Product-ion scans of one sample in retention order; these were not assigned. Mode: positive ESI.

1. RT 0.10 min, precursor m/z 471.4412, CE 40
large, > 33 %: [167.0551, 208.7905, 245.2291, 246.0164, 300.9492]
medium, 8–33 %: [61.0166]

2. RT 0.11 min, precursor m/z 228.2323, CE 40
large, > 33 %: [218.4314, 228.2324]
medium, 8–33 %: [50.9089, 64.7511, 76.2711, 121.3285, 122.7541, 133.2854, 161.3468, 216.9061]

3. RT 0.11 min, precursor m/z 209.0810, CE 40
large, > 33 %: [91.0549, 105.0703, 107.0856, 121.1019, 133.1017, 149.0594, 150.1282, 177.0551, 194.1094, 209.0797]

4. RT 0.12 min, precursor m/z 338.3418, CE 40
large, > 33 %: [198.8743, 299.0471, 300.9548, 300.9929, 312.0182, 338.3404]

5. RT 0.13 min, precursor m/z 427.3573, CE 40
large, > 33 %: [216.1093]
medium, 8–33 %: [300.9433, 300.9799, 399.8571, 420.2935, 427.3564]

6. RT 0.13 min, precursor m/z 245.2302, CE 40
large, > 33 %: [93.0701, 133.1011, 147.1169, 161.1326, 219.7445]
medium, 8–33 %: [55.0574, 62.0810, 95.0859, 104.8711]

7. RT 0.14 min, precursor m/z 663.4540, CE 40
large, > 33 %: [55.0195, 300.9749, 353.9616, 396.9329, 461.4625]

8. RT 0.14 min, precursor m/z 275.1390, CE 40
large, > 33 %: [275.1390]
medium, 8–33 %: [77.0824, 237.1048, 263.1278]

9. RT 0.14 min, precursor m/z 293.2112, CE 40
large, > 33 %: [137.9708, 267.7909, 293.2129]

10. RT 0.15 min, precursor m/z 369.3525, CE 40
large, > 33 %: [105.0691, 106.1189, 198.0406, 220.2657, 237.2236, 300.9775]

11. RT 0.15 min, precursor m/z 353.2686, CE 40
large, > 33 %: [261.2209, 300.9693]
medium, 8–33 %: [52.0771, 75.9299]

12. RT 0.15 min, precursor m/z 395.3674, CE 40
large, > 33 %: [100.1194, 126.1368, 157.0715, 177.8945, 203.0200, 395.3708]

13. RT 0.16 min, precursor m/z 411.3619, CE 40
large, > 33 %: [215.9966]
medium, 8–33 %: [81.0705, 195.8281, 244.1146, 300.9745, 403.2445, 411.3648]

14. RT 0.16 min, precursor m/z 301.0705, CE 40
large, > 33 %: [217.2128, 301.0701]
medium, 8–33 %: [60.5762, 62.3729, 80.4104, 117.4713, 138.7146, 146.2684, 198.6290]

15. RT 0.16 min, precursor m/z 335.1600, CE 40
large, > 33 %: [216.9084, 335.1606]
medium, 8–33 %: [50.9358, 103.1038, 175.8416, 293.0297, 300.9492, 300.9865, 324.8225]

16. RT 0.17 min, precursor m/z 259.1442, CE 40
large, > 33 %: [217.7872, 217.8135, 259.1454]
medium, 8–33 %: [138.0023]

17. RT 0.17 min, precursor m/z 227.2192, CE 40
large, > 33 %: [59.0319, 77.0422, 216.1476]
medium, 8–33 %: [61.0111, 73.0475, 75.0268, 91.0577, 93.0369, 105.0733, 167.0695]

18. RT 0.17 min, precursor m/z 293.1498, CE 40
large, > 33 %: [51.0287, 293.1487]
medium, 8–33 %: [58.9401]

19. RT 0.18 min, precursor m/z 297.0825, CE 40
large, > 33 %: [61.3281, 62.4608, 130.5775, 135.0444, 147.1647, 173.9020, 215.6198]
medium, 8–33 %: [56.4224, 84.3236]

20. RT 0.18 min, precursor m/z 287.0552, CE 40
large, > 33 %: [81.0340, 287.0551]

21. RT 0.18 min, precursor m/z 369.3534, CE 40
large, > 33 %: [216.0339]
medium, 8–33 %: [63.9984, 75.9032, 93.0375, 300.9572, 369.3506]

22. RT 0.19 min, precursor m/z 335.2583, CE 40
large, > 33 %: [184.1466, 280.1829, 300.9626]
medium, 8–33 %: [97.0648]

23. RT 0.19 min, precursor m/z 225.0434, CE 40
large, > 33 %: [217.1055]
medium, 8–33 %: [139.0387, 225.0433]

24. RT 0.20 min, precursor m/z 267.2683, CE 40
large, > 33 %: [136.0616]
medium, 8–33 %: [107.1118, 173.0988, 179.2123]

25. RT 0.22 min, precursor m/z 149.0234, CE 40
large, > 33 %: [55.9777, 66.0949, 79.9476, 88.9413, 91.9104, 92.0110, 105.0347, 106.1382, 114.0475, 122.8966]

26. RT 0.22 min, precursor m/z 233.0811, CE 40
large, > 33 %: [58.0659, 72.0814, 86.0604, 107.9804, 148.0763, 205.0989]

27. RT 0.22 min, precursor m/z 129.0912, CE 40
large, > 33 %: [66.7528, 85.3372, 108.2298, 109.3269]

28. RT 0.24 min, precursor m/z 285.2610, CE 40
large, > 33 %: [59.0320, 75.0265, 93.0370, 117.0734, 217.9942]
medium, 8–33 %: [73.0473, 77.0419, 91.0576, 242.0576, 245.2292]

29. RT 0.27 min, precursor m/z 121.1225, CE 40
large, > 33 %: [52.6504, 53.6019, 58.0679, 61.6503, 62.3719, 85.4278, 102.4345]

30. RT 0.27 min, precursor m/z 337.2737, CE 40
large, > 33 %: [81.0704, 300.9499, 337.2724]
medium, 8–33 %: [83.0859, 95.0859, 202.8911, 300.9841]

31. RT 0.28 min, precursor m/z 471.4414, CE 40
large, > 33 %: [216.2317]
medium, 8–33 %: [73.0472, 78.1077, 245.2310, 259.0963, 300.9717]

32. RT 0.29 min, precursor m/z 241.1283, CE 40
large, > 33 %: [181.0499]
medium, 8–33 %: [69.9046, 81.0343, 109.0293]

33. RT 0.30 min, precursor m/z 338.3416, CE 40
large, > 33 %: [87.0794, 111.0016, 178.0905, 194.9156, 300.9626, 338.3419]

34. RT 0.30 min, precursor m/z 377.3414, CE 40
large, > 33 %: [96.1139, 300.9642, 377.3393]
medium, 8–33 %: [97.8585, 135.0600, 182.2181]

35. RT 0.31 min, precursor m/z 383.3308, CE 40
large, > 33 %: [81.0702, 300.9720, 383.3278]
medium, 8–33 %: [165.0962, 167.9903, 296.8488, 308.0477]

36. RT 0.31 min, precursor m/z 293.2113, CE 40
large, > 33 %: [219.0727]
medium, 8–33 %: [58.1032, 62.3600, 293.2141]

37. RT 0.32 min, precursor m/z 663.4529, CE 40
large, > 33 %: [216.3114]
medium, 8–33 %: [62.3833, 112.5426, 158.8107, 300.9749]

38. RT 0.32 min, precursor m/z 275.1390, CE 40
large, > 33 %: [214.2900, 275.1399]
medium, 8–33 %: [62.4136, 62.4167, 81.7811, 81.7878, 123.4585, 148.2692, 214.3158]

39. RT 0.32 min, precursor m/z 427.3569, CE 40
large, > 33 %: [81.0696, 104.0136, 225.2388, 427.3553]

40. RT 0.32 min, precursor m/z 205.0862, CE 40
large, > 33 %: [58.0658]
small, ≤ 8 %: [68.0497, 81.0340, 99.0443, 108.0807, 121.0651, 146.0599, 148.0751, 149.0229, 160.0755]

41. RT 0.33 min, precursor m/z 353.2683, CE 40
large, > 33 %: [216.0686]
medium, 8–33 %: [67.0548, 105.1092, 271.1925, 300.9732]

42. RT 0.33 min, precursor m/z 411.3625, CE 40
large, > 33 %: [70.0593, 81.9252, 89.0807, 134.9505, 201.2073, 222.2727, 247.8282, 300.9554, 393.8107]

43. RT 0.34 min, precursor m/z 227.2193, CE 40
large, > 33 %: [59.0318, 91.0576, 217.0511]
medium, 8–33 %: [61.0112, 69.0705, 73.0476, 75.0267, 77.0422, 93.0371, 167.0706]

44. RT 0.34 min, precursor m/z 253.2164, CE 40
large, > 33 %: [81.0700, 95.0859, 108.0809, 220.9432, 246.9110]

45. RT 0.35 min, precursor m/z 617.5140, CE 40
large, > 33 %: [216.8824, 216.9079, 300.9593]
medium, 8–33 %: [70.0984, 198.8838, 241.2329, 284.0611]

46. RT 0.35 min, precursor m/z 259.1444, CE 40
large, > 33 %: [214.9473]
medium, 8–33 %: [96.0805, 157.8198, 210.9085, 214.9221, 238.7715, 259.1435]

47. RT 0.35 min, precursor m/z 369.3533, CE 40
large, > 33 %: [216.2601, 300.9568]
medium, 8–33 %: [52.9999, 106.0832]

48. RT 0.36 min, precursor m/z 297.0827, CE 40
large, > 33 %: [51.0726, 69.0705, 127.1044, 135.0455]

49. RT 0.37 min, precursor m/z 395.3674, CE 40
large, > 33 %: [216.0173, 216.0437]
medium, 8–33 %: [84.9616, 124.0555, 300.9547, 300.9890, 395.3640]

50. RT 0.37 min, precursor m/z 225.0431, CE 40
large, > 33 %: [217.0975, 217.1236, 225.0432]
medium, 8–33 %: [91.0465, 190.9834]

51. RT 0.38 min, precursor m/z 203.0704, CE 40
large, > 33 %: [56.8960]

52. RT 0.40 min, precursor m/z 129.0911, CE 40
large, > 33 %: [55.0552, 64.2599, 79.4442, 93.7285, 101.3484, 110.7897]

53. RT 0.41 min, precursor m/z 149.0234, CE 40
large, > 33 %: [75.1423, 79.2085, 119.3913]

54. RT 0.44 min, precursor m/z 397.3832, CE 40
large, > 33 %: [57.0408, 81.0704, 257.9764, 397.3825]

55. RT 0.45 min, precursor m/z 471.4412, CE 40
large, > 33 %: [216.2228, 300.9623]
medium, 8–33 %: [66.9397, 73.0477, 93.0364, 160.1124, 167.0552, 169.0355, 250.9135, 421.1958]

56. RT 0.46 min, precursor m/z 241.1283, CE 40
large, > 33 %: [81.0338, 109.0284, 181.0504]
medium, 8–33 %: [67.9211, 147.9367]

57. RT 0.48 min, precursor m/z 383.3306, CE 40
large, > 33 %: [81.0704, 217.2544, 300.9612, 383.3274]
medium, 8–33 %: [52.9474]

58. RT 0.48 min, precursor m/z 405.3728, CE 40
large, > 33 %: [300.9465, 405.3707]
medium, 8–33 %: [57.0705, 204.8378, 295.8839]

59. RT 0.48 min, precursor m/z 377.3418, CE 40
large, > 33 %: [129.8640, 243.2545, 300.9650, 377.3410]

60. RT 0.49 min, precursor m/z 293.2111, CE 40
large, > 33 %: [218.0585, 218.0852, 293.2109]
medium, 8–33 %: [55.9515, 56.9494]

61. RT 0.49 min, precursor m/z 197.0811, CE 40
large, > 33 %: [95.0500, 105.0335, 106.9053, 119.0497, 137.0602, 165.0546, 179.0749, 197.0795]

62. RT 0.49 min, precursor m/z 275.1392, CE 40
large, > 33 %: [216.3044, 275.1389]
medium, 8–33 %: [62.3816, 87.1889, 91.7281, 141.0030, 153.3072, 216.3297]

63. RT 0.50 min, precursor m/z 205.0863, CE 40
large, > 33 %: [58.0659]
small, ≤ 8 %: [68.0500, 69.0339, 81.0335, 108.0805, 146.0601, 148.0754, 149.1318, 160.0758, 176.0701]

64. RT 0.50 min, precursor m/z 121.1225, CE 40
large, > 33 %: [50.4535, 57.0050, 67.5034, 67.8524, 70.5549, 83.7701, 90.6420]

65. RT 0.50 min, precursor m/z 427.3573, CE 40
large, > 33 %: [163.0599, 244.8465, 352.1424, 427.3607]

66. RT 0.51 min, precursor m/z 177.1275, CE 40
large, > 33 %: [56.9429, 70.9585, 84.9601, 114.9842, 130.9788, 149.0118]
medium, 8–33 %: [72.9377, 131.0014, 132.9946, 148.9898]

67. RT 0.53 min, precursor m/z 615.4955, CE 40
large, > 33 %: [615.4962]
medium, 8–33 %: [300.9680]
small, ≤ 8 %: [65.9466, 124.8335, 144.0433, 393.1517, 531.0165, 567.4851, 572.5582]

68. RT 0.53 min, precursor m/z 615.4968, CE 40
large, > 33 %: [217.0753, 615.4949]
medium, 8–33 %: [217.1006]
small, ≤ 8 %: [81.0701, 117.9043, 192.1106, 300.9709, 306.0790, 387.7106]

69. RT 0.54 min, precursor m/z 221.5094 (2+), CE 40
large, > 33 %: [58.0659]
small, ≤ 8 %: [59.0693, 74.0606, 90.9773, 146.0601, 148.0756, 160.0758, 174.9010, 192.9113, 206.9289]

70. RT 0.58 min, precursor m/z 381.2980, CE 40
large, > 33 %: [381.2998]
medium, 8–33 %: [84.9605, 300.9620]
small, ≤ 8 %: [126.1499, 354.2075]

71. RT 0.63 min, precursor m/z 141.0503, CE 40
large, > 33 %: [80.9457, 98.9559, 116.9661, 130.9819]
medium, 8–33 %: [115.9173]

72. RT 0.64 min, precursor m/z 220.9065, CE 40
large, > 33 %: [58.0658]
small, ≤ 8 %: [74.0607, 146.0600, 148.0757, 160.0757, 174.9004, 202.8954, 220.9061]

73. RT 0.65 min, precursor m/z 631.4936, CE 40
large, > 33 %: [216.7686, 631.4897]
medium, 8–33 %: [300.9479, 300.9819]
small, ≤ 8 %: [61.9892, 81.0702, 149.0418, 195.2226, 523.5791, 578.7278]

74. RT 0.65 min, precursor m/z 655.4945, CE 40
large, > 33 %: [214.8505, 655.4916]
medium, 8–33 %: [300.9710]
small, ≤ 8 %: [140.1421, 503.0020, 624.8221]

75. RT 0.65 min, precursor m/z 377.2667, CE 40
large, > 33 %: [218.0071, 377.2661]
medium, 8–33 %: [57.0706, 208.0232, 300.9662]

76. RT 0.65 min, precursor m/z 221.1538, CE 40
large, > 33 %: [58.0658]
small, ≤ 8 %: [74.0607, 146.0601, 148.0758, 160.0758, 174.9009, 192.9106, 202.8949]

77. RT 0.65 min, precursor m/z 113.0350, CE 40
large, > 33 %: [94.9902, 99.0045, 108.8619]

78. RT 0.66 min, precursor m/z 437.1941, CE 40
large, > 33 %: [437.1897]
medium, 8–33 %: [214.1918, 214.2325]
small, ≤ 8 %: [144.1511, 213.2599, 283.0454, 300.9626, 301.8560, 347.3385, 427.7784]

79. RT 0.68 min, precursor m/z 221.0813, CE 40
large, > 33 %: [58.0658]
small, ≤ 8 %: [74.0606, 104.1075, 146.0603, 148.0757, 160.0757, 174.9006, 192.9122, 202.8955, 221.0777]

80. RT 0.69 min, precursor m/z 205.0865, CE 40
large, > 33 %: [58.0659]
small, ≤ 8 %: [84.9603, 108.0810, 145.9668, 146.0600, 159.0805, 163.9776, 177.9570, 190.9972, 191.9724]

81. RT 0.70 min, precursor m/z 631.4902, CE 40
large, > 33 %: [300.9622, 631.4890]
small, ≤ 8 %: [66.9963, 70.9617, 591.0659]

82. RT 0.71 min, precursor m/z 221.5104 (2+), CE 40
large, > 33 %: [58.0659]
small, ≤ 8 %: [59.0692, 74.0607, 146.0606, 148.0761, 160.0758, 174.9008, 192.9115, 202.8961]

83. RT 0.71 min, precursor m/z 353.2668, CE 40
large, > 33 %: [353.2676]
medium, 8–33 %: [57.0344, 81.0703, 84.9604, 300.9624]
small, ≤ 8 %: [55.0549, 102.8946, 102.9649]

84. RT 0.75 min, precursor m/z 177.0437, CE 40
large, > 33 %: [114.9843, 130.9790, 148.9896]
medium, 8–33 %: [56.9430, 70.9585, 72.9378, 90.9482, 132.9947, 145.0280, 158.9739]

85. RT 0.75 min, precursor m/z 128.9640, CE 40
large, > 33 %: [69.9021, 70.9426, 86.0118, 101.0765]

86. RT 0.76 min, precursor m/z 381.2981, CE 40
large, > 33 %: [381.3005]
medium, 8–33 %: [300.9412, 300.9848]
small, ≤ 8 %: [72.0179, 78.0056, 113.0973, 171.0600, 202.0375, 291.7987, 330.8853]

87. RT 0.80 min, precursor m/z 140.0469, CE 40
large, > 33 %: [97.0284, 125.0233, 130.9820, 140.0468]
medium, 8–33 %: [116.9663]

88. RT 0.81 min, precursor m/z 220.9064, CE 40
large, > 33 %: [58.0658]
small, ≤ 8 %: [74.0607, 104.1075, 146.0603, 148.0757, 160.0757, 174.9009, 192.9112, 202.8958, 220.9063]

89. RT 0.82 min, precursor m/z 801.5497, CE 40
large, > 33 %: [215.9960, 801.5537]
medium, 8–33 %: [59.0166, 99.9606, 112.9511, 152.1560, 300.9659, 379.8188, 521.3115, 751.8380]

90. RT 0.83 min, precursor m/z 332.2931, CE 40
large, > 33 %: [332.2908]
medium, 8–33 %: [72.9374, 73.0522, 85.0443, 192.7813, 222.8829, 303.8994]

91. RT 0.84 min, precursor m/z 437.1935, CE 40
large, > 33 %: [437.1899]
medium, 8–33 %: [300.9568]
small, ≤ 8 %: [61.0104, 160.7960, 398.3874]

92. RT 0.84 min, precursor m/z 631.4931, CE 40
large, > 33 %: [300.9749, 631.4908]
medium, 8–33 %: [85.9222, 146.9486, 179.0732, 209.2544, 253.1204, 271.0689, 394.4012, 543.6302]

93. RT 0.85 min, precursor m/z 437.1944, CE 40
large, > 33 %: [437.1918]
medium, 8–33 %: [214.1956, 214.2362, 300.9619]
small, ≤ 8 %: [72.8854, 202.0991, 282.0114, 292.2330, 431.9687]

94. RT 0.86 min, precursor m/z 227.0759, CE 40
large, > 33 %: [55.9352, 183.9123, 201.9229]
medium, 8–33 %: [90.9772, 130.9817, 144.9977, 185.0290, 209.9285, 213.9229, 219.9339]

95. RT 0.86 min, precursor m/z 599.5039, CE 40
large, > 33 %: [67.0549, 81.0703, 95.0859, 599.5096]
medium, 8–33 %: [55.0549, 69.0705, 79.0550, 91.0543, 109.1009, 300.9756]

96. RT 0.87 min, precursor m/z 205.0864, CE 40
large, > 33 %: [58.0658]
small, ≤ 8 %: [108.0812, 145.9664, 146.0600, 159.0805, 177.9569, 190.9969, 191.9718]

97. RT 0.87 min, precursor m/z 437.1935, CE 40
large, > 33 %: [437.1906]
medium, 8–33 %: [214.1653, 214.2047, 300.9632]
small, ≤ 8 %: [90.9059, 214.2462, 280.8159]

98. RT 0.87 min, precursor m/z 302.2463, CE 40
large, > 33 %: [302.2470]
medium, 8–33 %: [164.1074, 220.1699]
small, ≤ 8 %: [55.0548, 63.0893, 92.0999, 105.0454, 110.1468, 165.1103, 220.2302]

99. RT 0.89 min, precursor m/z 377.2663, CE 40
large, > 33 %: [216.0472, 216.0736, 300.9765, 377.2707]
medium, 8–33 %: [57.0707, 81.9780, 115.9169, 151.0595, 331.8513, 363.2862]

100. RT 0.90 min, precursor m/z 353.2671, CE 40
large, > 33 %: [353.2666]
medium, 8–33 %: [60.9238, 62.9540, 63.0050, 63.0779, 74.0002, 88.0520, 260.8258, 300.9582, 330.0359]

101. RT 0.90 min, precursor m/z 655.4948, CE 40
large, > 33 %: [655.4902]
medium, 8–33 %: [93.9615, 238.9511, 272.9271, 300.9507, 300.9984, 307.3249]

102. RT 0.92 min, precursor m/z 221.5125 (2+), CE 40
large, > 33 %: [58.0659]
small, ≤ 8 %: [74.0607, 104.1075, 148.0759, 160.0754, 174.9005, 192.9107, 202.8956, 213.4206, 213.4468]

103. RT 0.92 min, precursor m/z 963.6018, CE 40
large, > 33 %: [300.9433, 963.5987]
medium, 8–33 %: [139.0203, 300.9928, 517.7000, 658.7875, 709.9700, 916.5422]

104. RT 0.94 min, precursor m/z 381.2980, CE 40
large, > 33 %: [300.9490, 381.2992]
medium, 8–33 %: [194.0164, 208.8853, 300.9897, 310.2897]
small, ≤ 8 %: [79.0352, 301.1859, 302.2051]

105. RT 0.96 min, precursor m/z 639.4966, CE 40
large, > 33 %: [639.4957]
medium, 8–33 %: [300.9518]
small, ≤ 8 %: [86.0947, 301.0190, 310.2213]

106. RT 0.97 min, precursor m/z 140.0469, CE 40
large, > 33 %: [125.0235, 130.9822, 140.0470]
medium, 8–33 %: [97.0288]

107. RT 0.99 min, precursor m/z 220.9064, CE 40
large, > 33 %: [58.0659]
small, ≤ 8 %: [74.0606, 104.1072, 146.0604, 148.0756, 156.8904, 160.0757, 174.9005, 192.9114, 220.9062]

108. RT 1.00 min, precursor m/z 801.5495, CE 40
large, > 33 %: [300.9448, 300.9815, 801.5490]
medium, 8–33 %: [67.0550, 93.0946, 184.0745, 332.9461, 350.7593, 412.8614, 586.2358]

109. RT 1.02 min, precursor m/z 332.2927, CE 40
large, > 33 %: [218.7798, 332.2917]
medium, 8–33 %: [53.9044, 270.8958, 300.9622]

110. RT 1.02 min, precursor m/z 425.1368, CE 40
large, > 33 %: [215.8500, 215.8766, 300.9524, 425.1382]
medium, 8–33 %: [68.9460, 120.0759, 208.8835, 300.9843, 326.7051, 411.8121]

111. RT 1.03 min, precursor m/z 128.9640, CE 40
large, > 33 %: [56.8744, 61.7990, 64.2405]

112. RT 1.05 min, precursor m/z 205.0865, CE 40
large, > 33 %: [58.0658]
small, ≤ 8 %: [108.0811, 145.9668, 146.0600, 159.0807, 177.9567, 190.9968, 191.9719]

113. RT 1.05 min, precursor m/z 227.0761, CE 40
large, > 33 %: [55.9352, 183.9123, 201.9228]
medium, 8–33 %: [130.9822, 144.9976, 185.0298, 196.9197, 203.9385, 213.9231, 219.9338]

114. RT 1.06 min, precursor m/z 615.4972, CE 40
large, > 33 %: [615.4938]
medium, 8–33 %: [300.9677]
small, ≤ 8 %: [95.0856, 111.9310, 141.1119, 182.0883, 224.7472, 232.7876]

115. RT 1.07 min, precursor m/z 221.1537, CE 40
large, > 33 %: [58.0658]
small, ≤ 8 %: [74.0606, 104.1074, 146.0604, 148.0758, 160.0758, 174.9007, 192.9120, 214.2114, 214.2374]

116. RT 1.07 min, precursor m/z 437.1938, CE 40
large, > 33 %: [218.0861, 437.1905]
medium, 8–33 %: [300.9697]
small, ≤ 8 %: [130.9355]

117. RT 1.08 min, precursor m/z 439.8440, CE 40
large, > 33 %: [208.8834, 214.1717, 214.2118, 264.8729, 439.8469]
medium, 8–33 %: [190.8730, 204.9936, 298.2126, 399.7954, 411.8119]

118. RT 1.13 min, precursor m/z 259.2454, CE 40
large, > 33 %: [218.9837]
medium, 8–33 %: [59.0319, 172.9785, 190.9888, 200.9732, 219.9846, 240.9535, 245.2294]
small, ≤ 8 %: [162.9938, 212.9583]

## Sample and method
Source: Triticum aestivum
MS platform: Thermo Q Exactive HF-X Orbitrap
Method: positive polarity, C18
Material: grain
Strain: Zhengmai 7698
Extract: 80% methanol
Sample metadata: sample source: wheat grains; chromatography: Reversed phase; Thermo Hypersil GOLD C18 (100 x 2.1mm, 1.9um)
Dataset: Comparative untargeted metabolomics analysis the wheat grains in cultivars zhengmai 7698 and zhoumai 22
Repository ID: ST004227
